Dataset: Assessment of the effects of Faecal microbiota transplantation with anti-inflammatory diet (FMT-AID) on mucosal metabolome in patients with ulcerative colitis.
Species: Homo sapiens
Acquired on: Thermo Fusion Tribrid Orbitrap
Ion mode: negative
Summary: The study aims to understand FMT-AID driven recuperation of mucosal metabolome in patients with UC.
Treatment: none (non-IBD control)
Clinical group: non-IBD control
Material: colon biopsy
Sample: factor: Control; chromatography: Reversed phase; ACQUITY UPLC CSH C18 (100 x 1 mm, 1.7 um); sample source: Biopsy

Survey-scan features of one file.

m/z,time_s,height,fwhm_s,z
291.865,249,7.7e3,11,-
228.960,249,7.3e3,14,-
148.939,249,6.9e3,12,-
299.919,249,6.6e3,16,-
197.058,251,4.5e4,57,-
173.539,251,3.9e4,9,-
255.045,251,3.6e4,7,-
378.919,251,3.3e4,16,-
633.087,251,1.9e4,52,-
275.880,251,1.6e4,21,-
410.032,251,1.5e4,21,-
170.046,251,1.4e4,323,-
446.906,251,1.1e4,11,-
185.057,251,1.1e4,12,-
259.934,251,9.8e3,12,-
90.997,251,9.8e3,25,-
391.016,251,8.6e3,36,-
262.912,251,8.3e3,11,-
369.861,251,8.3e3,14,-
554.173,251,7.6e3,12,-
418.030,251,7.4e3,14,-
112.004,251,7.0e3,25,-
616.092,253,6.0e4,7,-
335.891,253,5.1e4,21,-
135.030,253,3.5e4,132,-
146.923,253,3.4e4,9,-
91.006,253,3.1e4,11,-
465.174,253,2.4e4,14,-
351.131,253,1.7e4,14,-
440.889,253,1.4e4,12,-
212.998,253,1.4e4,137,-
163.941,253,1.1e4,91,-
322.887,253,1.0e4,14,-
418.980,253,9.9e3,18,-
419.988,253,9.4e3,16,-
359.871,253,9.2e3,11,-
227.894,253,8.9e3,9,-
139.040,253,7.9e3,137,-
175.061,253,7.4e3,14,-
309.109,253,7.0e3,7,-
440.962,253,6.8e3,9,-
299.054,255,3.2e4,45,-
371.901,255,2.2e4,18,-
289.885,255,1.4e4,20,-
375.878,255,1.3e4,12,-
328.045,255,1.0e4,18,-
237.930,255,9.8e3,288,-
489.572,255,9.0e3,7,-
208.934,255,8.8e3,30,-
328.904,255,8.5e3,12,-
308.162,255,7.5e3,9,-
433.123,256,4.0e4,9,-
399.200,256,3.2e4,7,-
460.108,256,2.5e4,39,-
331.163,256,2.5e4,11,-
265.120,256,1.4e4,7,-
325.862,256,1.4e4,20,-
162.934,256,1.4e4,23,-
154.975,256,1.3e4,23,-
294.984,256,9.4e3,48,-
163.025,256,9.3e3,229,-
425.997,256,8.5e3,14,-
204.957,256,8.1e3,28,-
232.935,256,7.6e3,16,-
422.093,256,6.2e3,12,-
159.939,258,8.9e4,210,-
486.221,258,6.3e4,9,-
91.013,258,3.0e4,18,-
205.072,258,2.1e4,346,-
203.946,258,1.9e4,77,-
160.939,258,1.3e4,172,-
204.967,258,1.1e4,119,-
195.989,258,9.8e3,160,-
139.004,258,9.1e3,93,-
190.888,258,8.4e3,93,-
535.038,258,7.9e3,21,-
172.061,258,7.2e3,34,-
187.889,258,5.5e3,11,-
248.078,258,5.4e3,23,-
351.056,260,7.1e4,11,-
643.117,260,5.9e4,7,-
277.087,260,4.4e4,7,-
354.106,260,4.3e4,16,-
161.936,260,4.2e4,176,-
105.017,260,3.3e4,105,-
279.099,260,2.9e4,7,-
337.044,260,2.7e4,45,-
426.069,260,2.6e4,13,2
446.142,260,2.2e4,9,-
400.111,260,2.1e4,18,-
261.055,260,2.0e4,11,-
168.030,260,7.6e3,132,-
245.114,262,4.4e4,7,-
90.994,262,3.8e4,21,-
360.072,262,3.0e4,21,-
238.913,262,2.7e4,25,-
249.049,262,2.6e4,11,-
422.987,262,2.0e4,13,-
318.010,262,1.9e4,9,-
313.998,262,1.5e4,11,-
